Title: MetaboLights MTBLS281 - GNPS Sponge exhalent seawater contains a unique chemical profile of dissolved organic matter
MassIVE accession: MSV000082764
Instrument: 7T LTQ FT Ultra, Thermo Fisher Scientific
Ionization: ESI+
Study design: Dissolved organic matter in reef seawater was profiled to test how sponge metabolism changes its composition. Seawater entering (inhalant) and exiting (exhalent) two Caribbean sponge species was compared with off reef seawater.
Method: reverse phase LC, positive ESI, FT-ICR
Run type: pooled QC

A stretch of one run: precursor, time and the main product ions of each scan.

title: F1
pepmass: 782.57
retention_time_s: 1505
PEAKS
696.5890   999
397.0809   914
411.2346   897
736.1577   876
726.0833   867
423.9825   853
439.1108   843
764.1141   781
422.1139   688
386.9891   614
746.1454   606
654.4699   605
695.1990   552
738.3062   549
510.2661   504
464.3995   500
564.9351   480
739.0925   410

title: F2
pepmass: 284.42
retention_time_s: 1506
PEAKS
266.1480   999
267.1070   444
240.2086   262
241.1845   253
256.1324   212
242.9896   210
238.9303   161
227.1291   145
226.1277   140
268.1587   135
268.9557   124
202.0739   122
213.1917   121
275.0849   107
256.9446   106
167.9930   101
225.0806   101
201.1359   99

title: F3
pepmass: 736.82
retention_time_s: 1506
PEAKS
718.3544   999
669.2596   936
719.4447   895
692.9103   665
457.2785   486
582.0441   482
700.5426   446
389.1087   444
692.3287   380
648.7420   377
453.1995   342
704.8224   342
361.2408   332
718.9212   332
551.3081   324
690.1820   309
433.9146   295
436.2272   295

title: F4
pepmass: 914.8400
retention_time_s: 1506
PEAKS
836.3090   999
858.2937   944
896.1436   797
710.8266   715
560.3184   568
763.0029   514
335.1895   502
896.8018   489
781.3667   474
886.2828   465
868.0494   369
857.0143   343
551.1245   326
587.7899   295
635.8155   286
452.0394   285
377.9052   263
869.2795   248

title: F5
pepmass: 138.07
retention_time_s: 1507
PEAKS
138.0663   999
95.8619   363
109.8696   159
96.8831   144
121.0682   81
120.0355   76
83.9328   46
117.0750   30
109.1107   22
56.0291   17
93.8569   10

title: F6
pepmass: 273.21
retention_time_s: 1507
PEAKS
241.0987   999
199.0662   610
255.0679   370
259.1031   190
245.0756   187
227.1333   136
256.0670   107
185.1715   102
231.0604   86
216.8670   85
214.1161   82
228.1831   74
232.0866   67
229.2646   60
230.1960   51
161.0194   51
114.1383   43
210.0222   40

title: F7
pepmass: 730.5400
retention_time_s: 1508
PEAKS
673.0795   999
702.6953   897
383.2321   888
502.0632   885
594.8459   851
589.4933   826
668.0424   779
559.4173   726
372.4261   624
314.2207   616
684.2320   598
582.3466   579
712.4537   559
599.3148   535
548.4001   526
425.1126   523
485.2531   518
560.3960   494

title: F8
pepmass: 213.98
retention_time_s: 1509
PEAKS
172.9063   999
196.1448   660
158.0292   619
172.0910   402
195.0193   283
186.0840   256
154.1310   185
171.1280   169
185.1073   160
197.1242   154
198.0996   137
88.0589   115
199.0668   110
182.1373   106
85.0489   104
142.9834   96
166.9607   95
128.0870   89

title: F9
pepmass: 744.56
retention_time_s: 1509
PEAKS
727.0214   999
726.2330   916
713.7668   605
363.0893   582
609.0045   513
470.2463   437
555.2410   436
513.4861   377
342.2446   355
628.8948   342
329.2586   298
536.7252   287
465.4740   280
539.2809   278
619.3465   263
595.2595   253
491.8948   248
443.2795   245

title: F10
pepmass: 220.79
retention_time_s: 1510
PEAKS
202.0453   999
203.0634   865
204.0319   552
162.1263   299
179.0037   269
177.0796   257
192.1434   213
178.0255   187
176.1515   182
193.1635   146
161.0571   141
164.0121   136
163.0129   115
190.9730   99
180.0248   95
174.9673   94
205.0992   90
190.0748   83

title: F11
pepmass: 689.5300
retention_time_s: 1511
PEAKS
671.2543   999
645.7917   539
672.0284   397
341.9644   366
658.0085   344
643.0881   340
615.3284   264
325.3621   258
662.0282   193
557.0931   169
586.4257   164
652.8262   153
631.1964   129
394.1744   127
399.1576   125
347.9900   123
573.1859   116
489.2617   109

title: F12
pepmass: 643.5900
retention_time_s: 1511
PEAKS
625.0558   999
624.4743   387
599.4160   383
489.1909   367
597.2433   365
515.1448   364
600.2901   323
575.9581   292
598.5304   231
626.3898   201
575.1533   196
614.2978   191
545.0176   184
606.7423   181
625.6375   175
558.5723   169
337.3518   165
509.2612   163

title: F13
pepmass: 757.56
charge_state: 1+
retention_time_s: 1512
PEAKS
738.9691   999
713.3207   597
510.9042   493
579.0815   489
558.2826   404
720.6920   388
599.5479   359
533.0271   337
505.0303   337
629.3443   305
485.4217   260
462.0015   240
344.0596   225
655.3511   218
537.0978   197
609.2855   196
740.4717   194
714.7239   194

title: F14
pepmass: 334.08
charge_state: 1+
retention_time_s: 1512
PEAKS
316.1015   999
315.1937   548
317.1063   307
293.2412   288
288.2176   283
290.1250   283
289.1743   209
306.1783   204
305.1297   193
287.0996   146
302.2110   142
275.9478   119
272.1236   103
245.2746   94
277.1129   82
286.1621   78
303.1229   77
265.9702   76

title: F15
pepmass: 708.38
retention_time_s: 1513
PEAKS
690.7106   999
661.9750   831
626.3165   815
680.2819   536
373.2094   519
527.2377   467
470.0586   459
690.1761   435
379.2592   396
455.3385   385
499.3808   353
664.4327   349
524.3705   335
666.3865   331
479.2549   313
651.3796   302
456.2368   290
385.0945   270

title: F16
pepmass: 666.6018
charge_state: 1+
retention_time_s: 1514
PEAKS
648.3061   999
649.3252   484
388.2025   435
609.3168   391
598.9561   327
407.9956   191
619.3248   175
205.0600   166
563.2021   165
499.9112   159
622.0170   155
602.3799   150
568.1378   149
504.3212   143
229.1420   135
630.1464   133
496.1359   132
399.1505   126

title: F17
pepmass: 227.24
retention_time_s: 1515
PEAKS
158.8694   999
209.1842   549
185.0184   185
212.0600   164
210.0033   124
191.2090   119
181.0749   105
199.1638   87
90.9728   86
186.0328   85
200.2043   75
167.0564   75
182.9518   65
158.0579   61
166.0395   58
195.1842   52
126.9632   45
182.1145   45

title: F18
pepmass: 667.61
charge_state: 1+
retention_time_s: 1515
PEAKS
649.1887   999
624.5461   487
588.1166   295
650.4510   280
334.2531   219
390.9640   219
583.0474   213
599.1116   201
463.3074   185
335.1717   183
623.1859   180
532.4127   166
649.9500   159
621.1577   158
658.8781   147
448.3050   145
458.3594   144
539.2415   143

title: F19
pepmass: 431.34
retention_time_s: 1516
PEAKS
413.3372   999
414.3073   149
371.3335   121
389.2469   106
387.1751   99
403.1271   81
388.1094   56
374.3838   47
386.0876   45
314.8391   36
345.2097   34
390.0632   31
299.1671   30
340.0934   29
395.0042   28
363.1198   28
400.2976   27
359.1009   27

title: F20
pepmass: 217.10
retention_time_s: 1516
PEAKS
199.0859   999
188.9752   512
202.0876   404
200.0128   350
175.0300   308
175.9966   238
173.1352   234
174.1796   213
187.1505   208
187.9973   206
181.0633   188
157.1143   152
160.0825   138
161.1516   131
129.1269   125
198.1479   118
134.9195   111
134.0722   108

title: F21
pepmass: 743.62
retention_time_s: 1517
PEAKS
725.2656   999
615.3297   423
483.5155   360
707.8965   290
699.2474   287
406.2021   256
490.2999   243
672.1897   231
514.2704   219
416.3761   219
713.3069   215
569.3847   200
367.3983   185
668.9313   176
674.9113   171
726.3192   168
339.1010   168
394.1519   164

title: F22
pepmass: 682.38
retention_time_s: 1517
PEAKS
665.2363   999
664.3256   530
638.3001   512
640.6465   327
638.9904   279
663.4599   272
552.2973   214
497.4172   207
647.2517   207
645.6261   204
368.2770   201
432.1587   182
506.2878   163
292.3415   157
578.5108   154
523.1461   150
403.0845   148
411.1628   145

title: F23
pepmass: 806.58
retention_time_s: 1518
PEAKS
788.1998   999
747.4901   623
760.9670   598
624.2050   479
428.7871   455
426.9747   399
625.2240   381
472.4424   376
501.0591   335
581.2659   314
699.8785   301
769.9243   284
737.7383   273
402.3093   241
775.5945   220
366.1207   189
694.0047   182
368.2035   157

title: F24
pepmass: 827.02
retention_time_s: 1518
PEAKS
808.6039   999
331.0720   706
799.2864   651
480.2512   591
421.3029   432
800.4967   413
491.1984   410
689.2390   383
767.2294   354
565.2321   326
403.1200   303
782.4180   291
387.0005   290
385.2534   284
809.4052   274
789.1038   260
781.3013   254
515.2329   233

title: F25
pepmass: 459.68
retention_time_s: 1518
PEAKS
441.1811   999
442.1221   460
401.2164   200
391.0100   168
399.3540   144
371.3111   132
416.3936   131
414.9589   128
443.0905   117
423.3741   108
418.1174   103
403.3839   102
353.2846   102
379.3782   99
429.3601   99
340.3434   89
333.1654   80
400.0977   79

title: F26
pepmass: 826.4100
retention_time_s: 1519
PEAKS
808.0603   999
779.7721   966
746.1229   769
795.5358   562
501.3262   544
518.1909   515
811.9645   404
727.7979   361
781.5916   356
706.4725   326
680.0880   310
766.4195   267
751.7241   260
381.0971   258
724.2396   212
490.9289   210
275.1172   202
684.9869   195

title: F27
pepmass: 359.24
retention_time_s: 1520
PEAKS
341.0782   999
342.2459   427
313.1102   331
301.2146   181
340.2138   160
291.2228   117
332.1041   106
331.2570   102
300.2666   88
232.0642   82
199.1859   80
303.3382   79
299.2235   79
288.0683   78
315.2891   73
285.2758   71
314.2103   64
322.9983   62

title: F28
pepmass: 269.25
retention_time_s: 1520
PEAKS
237.0950   999
251.0765   744
219.1196   308
194.9745   181
227.1466   146
252.1985   137
213.1665   119
209.1973   74
242.0509   66
254.2570   66
241.1805   64
233.0480   54
171.0160   53
156.9427   51
159.8423   49
123.0326   48
223.0497   47
185.0336   42

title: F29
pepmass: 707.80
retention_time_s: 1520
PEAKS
689.5661   999
593.0084   802
690.1605   656
663.2229   619
476.2156   538
689.0084   410
699.3344   382
666.9666   347
647.2989   345
430.2084   320
511.2990   319
672.2637   313
441.2047   304
664.4990   284
648.4467   276
662.3877   273
389.1208   247
643.5487   241

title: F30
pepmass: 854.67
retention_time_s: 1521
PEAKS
680.0992   999
425.1136   407
736.4290   374
800.4175   364
694.1032   343
493.2352   340
454.4707   316
777.2219   307
792.3268   305
468.5115   302
572.5590   299
394.9035   288
836.2211   287
708.7205   281
419.8035   276
793.2054   267
775.0767   258
646.0121   247
